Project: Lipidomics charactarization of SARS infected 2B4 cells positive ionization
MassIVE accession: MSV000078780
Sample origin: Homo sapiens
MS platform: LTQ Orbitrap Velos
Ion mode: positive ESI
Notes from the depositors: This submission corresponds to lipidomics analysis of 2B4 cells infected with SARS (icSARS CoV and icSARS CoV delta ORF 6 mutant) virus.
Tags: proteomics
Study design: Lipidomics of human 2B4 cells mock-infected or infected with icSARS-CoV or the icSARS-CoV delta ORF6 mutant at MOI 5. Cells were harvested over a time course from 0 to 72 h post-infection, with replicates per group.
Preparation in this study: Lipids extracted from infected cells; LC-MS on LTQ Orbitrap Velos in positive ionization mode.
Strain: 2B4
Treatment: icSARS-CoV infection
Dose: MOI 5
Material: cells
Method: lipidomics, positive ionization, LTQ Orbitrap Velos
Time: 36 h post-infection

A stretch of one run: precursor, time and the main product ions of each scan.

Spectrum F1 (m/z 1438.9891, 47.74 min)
high, above 33% of base peak: [184.0719]
mid, 8-33%: [495.2358; 551.3061]
low, below 8%: [243.0499; 275.3217; 1078.6467; 240.8555; 761.1984; 321.3864; 1372.9939; 700.3340; 1096.5529; 465.1563; 231.8358; 90.1278; 728.2159; 160.9093; 1280.0487; 727.7788; 844.2780; 1147.9751; 128.0320]

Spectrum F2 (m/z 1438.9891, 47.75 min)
high, above 33% of base peak: [720.6272; 721.6492; 718.6294; 719.5753]
mid, 8-33%: [1380.2467; 733.7056; 734.7523; 902.6926; 693.7389; 901.5775]
low, below 8%: [735.7009; 732.6108; 746.6554; 747.8586; 904.8331; 692.6367]

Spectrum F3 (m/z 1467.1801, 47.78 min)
high, above 33% of base peak: [747.6570; 746.6473; 721.6156; 720.6321]
mid, 8-33%: [761.6665; 760.6362; 735.6333; 734.6301; 1408.1705; 930.7402; 748.6741]
low, below 8%: [904.6937; 903.6543; 929.6936; 722.7018; 719.6708; 749.6451]

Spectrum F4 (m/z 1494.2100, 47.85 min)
high, above 33% of base peak: [747.6767; 746.6772; 748.6672]
mid, 8-33%: [760.6528; 761.6636; 720.6688; 762.6785; 734.6367; 774.6685; 1435.2297]
low, below 8%: [930.7499; 773.7561; 721.7272; 931.7406]

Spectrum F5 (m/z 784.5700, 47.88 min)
high, above 33% of base peak: [184.0186]
mid, 8-33%: [725.5297; 724.5367; 629.5745]
low, below 8%: [643.6097; 184.9840]

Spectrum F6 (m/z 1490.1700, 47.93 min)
high, above 33% of base peak: [746.6573; 744.6341]
mid, 8-33%: [772.7050; 758.7192; 760.6879; 718.6367]
low, below 8%: [720.6541; 927.7849; 770.6503; 1431.2839; 745.7460; 929.6907]

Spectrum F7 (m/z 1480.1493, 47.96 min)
high, above 33% of base peak: [720.6334; 760.6219; 746.6650]
mid, 8-33%: [734.6243; 774.6638; 943.6971; 761.6257]
low, below 8%: [748.6450; 1421.2120; 719.6490; 747.7036; 733.6797; 762.5879]

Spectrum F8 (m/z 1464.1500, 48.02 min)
high, above 33% of base peak: [746.6404; 718.6101; 720.6261; 744.6270]
mid, 8-33%: [760.6616; 732.6187; 1405.1881; 901.7412]
low, below 8%: [758.7047; 929.7010; 734.6145]

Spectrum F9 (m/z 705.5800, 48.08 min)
high, above 33% of base peak: [184.0226]
mid, 8-33%: [687.6014; 365.2653; 366.2506]
low, below 8%: [367.2745; 364.2905; 184.9415]

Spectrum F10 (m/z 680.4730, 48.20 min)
high, above 33% of base peak: [624.5546; 663.5909; 662.5896]
mid, 8-33%: [323.3062; 283.3129; 518.6649]
low, below 8%: [561.5294; 309.2999; 477.0469; 395.2705; 608.7313; 557.5093; 594.5803; 332.2314]

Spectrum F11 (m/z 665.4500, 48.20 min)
high, above 33% of base peak: [609.4235]
mid, 8-33%: [608.4879; 553.3691]
low, below 8%: [552.4016; 610.1674]

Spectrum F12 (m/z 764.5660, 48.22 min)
high, above 33% of base peak: [378.2695; 623.6196; 387.2973; 184.0370]
mid, 8-33%: [746.6475; 404.3417; 579.7205; 186.0254; 185.0149; 406.3745; 392.2748; 663.6125]
low, below 8%: [361.3174; 609.6686]

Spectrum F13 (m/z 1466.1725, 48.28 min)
high, above 33% of base peak: [746.6567; 720.6493]
mid, 8-33%: [760.6708; 734.6680]
low, below 8%: [903.6985; 747.6379; 929.7368; 1407.1743; 719.7627; 721.6467]

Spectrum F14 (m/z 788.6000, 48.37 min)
high, above 33% of base peak: [184.0273; 603.5681]
mid, 8-33%: [185.0322]
low, below 8%: [186.0244]

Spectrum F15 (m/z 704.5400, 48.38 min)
high, above 33% of base peak: [184.0718; 340.2898; 341.2926]
mid, 8-33%: [339.2865; 365.2611; 185.0752]
low, below 8%: [364.2584; 267.2859]

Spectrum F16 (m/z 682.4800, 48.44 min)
high, above 33% of base peak: [502.5171; 584.5377; 562.6463; 264.2517; 665.5927; 664.6625; 442.2878]
mid, 8-33%: [520.5404; 673.8366; 504.5842; 441.2188; 626.6278; 280.2386; 536.4620; 558.5808; 544.5813]
low, below 8%: [549.5950; 595.0362]

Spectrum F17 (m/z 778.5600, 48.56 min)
high, above 33% of base peak: [637.5829]
mid, 8-33%: [418.3399; 390.2988; 392.3088; 393.3041; 760.6268; 394.3011; 389.3356; 387.2968; 386.2932]
low, below 8%: [364.2867; 361.2868; 385.2929; 415.3369]

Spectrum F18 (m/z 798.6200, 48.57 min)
high, above 33% of base peak: [184.0065]
mid, 8-33%: [185.0132; 755.5293]
low, below 8%: [657.5838; 185.9975]

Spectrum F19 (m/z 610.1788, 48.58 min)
high, above 33% of base peak: [355.0669; 285.0075]
mid, 8-33%: [221.0826; 299.0595; 149.0437; 239.0929; 281.0490; 497.2682; 400.9815; 418.9914; 415.0337]
low, below 8%: [344.9733; 496.2658; 167.0543; 91.0568]

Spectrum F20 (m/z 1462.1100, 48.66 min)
high, above 33% of base peak: [718.6869; 744.7214]
mid, 8-33%: [720.7577; 716.6213; 746.7625; 742.6790; 732.7284; 1403.2645]
low, below 8%: [770.6747; 899.7174; 901.8232; 885.9421; 772.7543; 815.8998; 758.5731; 929.7112]

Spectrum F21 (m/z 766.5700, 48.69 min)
high, above 33% of base peak: [625.5307; 184.0192]
mid, 8-33%: [707.5428; 378.2721]
low, below 8%: [389.3031; 390.2437; 748.5746; 611.5694]

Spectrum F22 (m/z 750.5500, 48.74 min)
high, above 33% of base peak: [364.2268; 390.2625; 392.2756; 387.2655; 732.5598]
mid, 8-33%: [707.5142; 183.9938; 361.2370; 609.5317; 359.2276; 184.9913]
low, below 8%: [185.9939; 365.2313]

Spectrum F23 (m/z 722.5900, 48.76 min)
high, above 33% of base peak: [184.0719]
mid, 8-33%: [185.0755; 186.0761]

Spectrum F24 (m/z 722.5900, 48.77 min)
high, above 33% of base peak: [184.0107]
mid, 8-33%: [184.9954; 185.9975; 663.4497]
low, below 8%: [364.2481]

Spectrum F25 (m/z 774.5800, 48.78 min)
high, above 33% of base peak: [184.0228]
mid, 8-33%: [731.5389; 185.0156]
low, below 8%: [390.2675]

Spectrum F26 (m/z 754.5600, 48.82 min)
high, above 33% of base peak: [393.2864; 392.3019; 394.2684; 613.5816]
mid, 8-33%: [736.5863; 362.2801; 363.2631; 361.2532]
low, below 8%: [695.4921; 365.2418]

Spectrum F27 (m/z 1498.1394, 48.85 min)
high, above 33% of base peak: [780.8512; 737.5579; 747.6689; 735.6808; 808.6732; 774.7126; 776.5599; 748.7285; 716.5859; 796.7232; 762.6191; 792.7103; 746.7653; 751.5950; 777.5898; 718.7113; 996.7434; 861.0778; 720.6655]
mid, 8-33%: [885.7422; 1349.8909; 750.3506; 772.5898; 794.7566; 970.9065; 722.9443; 727.5552; 920.6675]

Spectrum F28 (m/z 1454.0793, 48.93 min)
high, above 33% of base peak: [720.6167; 734.7072]
mid, 8-33%: [748.7135; 721.6794; 747.7453; 746.7167; 733.5985; 722.7385; 732.6970; 707.5781]
low, below 8%: [1395.0890; 736.7154; 706.5151; 917.7455; 708.6613; 903.7103; 761.7779; 718.6235]

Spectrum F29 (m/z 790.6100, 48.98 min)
high, above 33% of base peak: [605.5962; 184.0251]
mid, 8-33%: [649.5446; 185.0294]
low, below 8%: [406.2980; 186.0141; 747.5814]

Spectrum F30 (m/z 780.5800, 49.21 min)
high, above 33% of base peak: [393.3148; 392.3308; 394.3250; 388.3198; 639.6381]
mid, 8-33%: [762.6542; 389.3194; 387.3111; 419.3254; 611.5767]
low, below 8%: [184.0390; 420.3365; 721.5582; 418.3235; 761.8800]

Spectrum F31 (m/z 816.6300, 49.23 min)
high, above 33% of base peak: [184.0125]
mid, 8-33%: [184.9868; 631.6024; 757.5497]
low, below 8%: [185.9991]

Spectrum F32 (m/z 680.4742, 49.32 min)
high, above 33% of base peak: [624.4666; 662.5527]
mid, 8-33%: [539.5620; 663.5502; 623.5414; 568.4592]
low, below 8%: [538.7038; 184.0856; 583.6683; 645.5588]

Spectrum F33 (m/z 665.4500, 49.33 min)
high, above 33% of base peak: [497.2676; 496.2648; 440.2029; 441.2055]
mid, 8-33%: [553.3302; 495.2613; 439.1989; 384.1402]
low, below 8%: [552.3270; 385.1436; 383.1365]

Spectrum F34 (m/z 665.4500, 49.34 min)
high, above 33% of base peak: [609.4313]
mid, 8-33%: [608.4921; 553.4005]
low, below 8%: [552.3965; 610.1570]

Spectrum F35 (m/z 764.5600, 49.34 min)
high, above 33% of base peak: [184.0718]
mid, 8-33%: [185.0754; 186.0762]

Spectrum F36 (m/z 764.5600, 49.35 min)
high, above 33% of base peak: [183.9977; 623.5433; 378.2588]
mid, 8-33%: [185.0213; 387.3316; 186.0173; 746.5530]
low, below 8%: [579.6432; 406.3006; 404.2812]

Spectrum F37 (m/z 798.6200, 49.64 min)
high, above 33% of base peak: [184.0065; 657.5883]
mid, 8-33%: [184.9970]
low, below 8%: [656.6058; 755.5414; 186.0062; 739.5287]

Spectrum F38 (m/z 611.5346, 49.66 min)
high, above 33% of base peak: [356.0494; 355.0512; 307.2644; 357.0385]
mid, 8-33%: [594.4409; 593.5630; 576.5323; 285.1677; 555.4557; 519.5100; 269.1588]
low, below 8%: [340.3311; 312.2336; 578.0577; 221.0493; 339.2539; 311.2322; 267.0791; 372.0415; 203.1707; 282.0230; 305.2193; 280.9869; 579.1896; 575.5361; 371.1174; 595.2250]

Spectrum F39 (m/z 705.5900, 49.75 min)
high, above 33% of base peak: [184.0049; 649.4578]
mid, 8-33%: [564.5711; 687.6138]
low, below 8%: [366.2618; 365.2667; 184.9902]

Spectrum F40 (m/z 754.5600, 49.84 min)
high, above 33% of base peak: [613.5724; 393.3003]
mid, 8-33%: [392.3066; 394.2800; 736.6132; 362.2770]
low, below 8%: [363.2713; 361.2726]

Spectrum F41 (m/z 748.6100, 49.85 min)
high, above 33% of base peak: [184.0143]
mid, 8-33%: [364.2492; 185.0082; 385.2789; 186.0092]
low, below 8%: [730.5520]

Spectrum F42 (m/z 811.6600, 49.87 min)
high, above 33% of base peak: [752.5986; 751.5892; 184.0338]
mid, 8-33%: [628.5911; 627.5924; 793.7105]

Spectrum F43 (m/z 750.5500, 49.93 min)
high, above 33% of base peak: [364.2617; 390.2861; 392.2816; 387.3149]
mid, 8-33%: [732.5769; 707.5366; 361.2766; 609.5525; 359.2627]
low, below 8%: [365.2690; 184.0626]

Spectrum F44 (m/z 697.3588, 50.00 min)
high, above 33% of base peak: [323.2979; 680.2652]
mid, 8-33%: [339.9870; 305.2687]

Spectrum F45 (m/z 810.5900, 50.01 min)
high, above 33% of base peak: [751.5930]
mid, 8-33%: [184.0241; 627.6068]

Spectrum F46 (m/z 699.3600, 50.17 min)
high, above 33% of base peak: [682.3980; 323.2951; 325.3318]
mid, 8-33%: [324.3105; 681.7363; 305.3174; 342.0181]
low, below 8%: [341.1165; 340.0235; 307.3826; 306.3094]

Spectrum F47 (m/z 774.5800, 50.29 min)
high, above 33% of base peak: [184.0486; 633.6155]
mid, 8-33%: [731.5477; 390.3013; 185.0040]
low, below 8%: [631.7128; 632.6841; 385.3051]

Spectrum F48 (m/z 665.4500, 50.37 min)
high, above 33% of base peak: [609.3918; 553.3301; 552.3271; 665.4534]
mid, 8-33%: [608.3882; 497.2683; 496.2631]
low, below 8%: [551.3267]

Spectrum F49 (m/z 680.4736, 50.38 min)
high, above 33% of base peak: [624.4514; 311.3636; 662.5638]
mid, 8-33%: [663.5076; 623.8433; 184.0580; 369.4433]
low, below 8%: [323.3102; 539.5165; 568.4457; 370.4218; 672.0782; 537.3953; 607.2091; 367.3478; 645.3509]

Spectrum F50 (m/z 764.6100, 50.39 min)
high, above 33% of base peak: [184.0718]
mid, 8-33%: [185.0753; 186.0760]

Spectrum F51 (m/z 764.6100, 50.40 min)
high, above 33% of base peak: [184.0256]
mid, 8-33%: [185.0035; 623.5375; 186.0074]
low, below 8%: [378.2801]
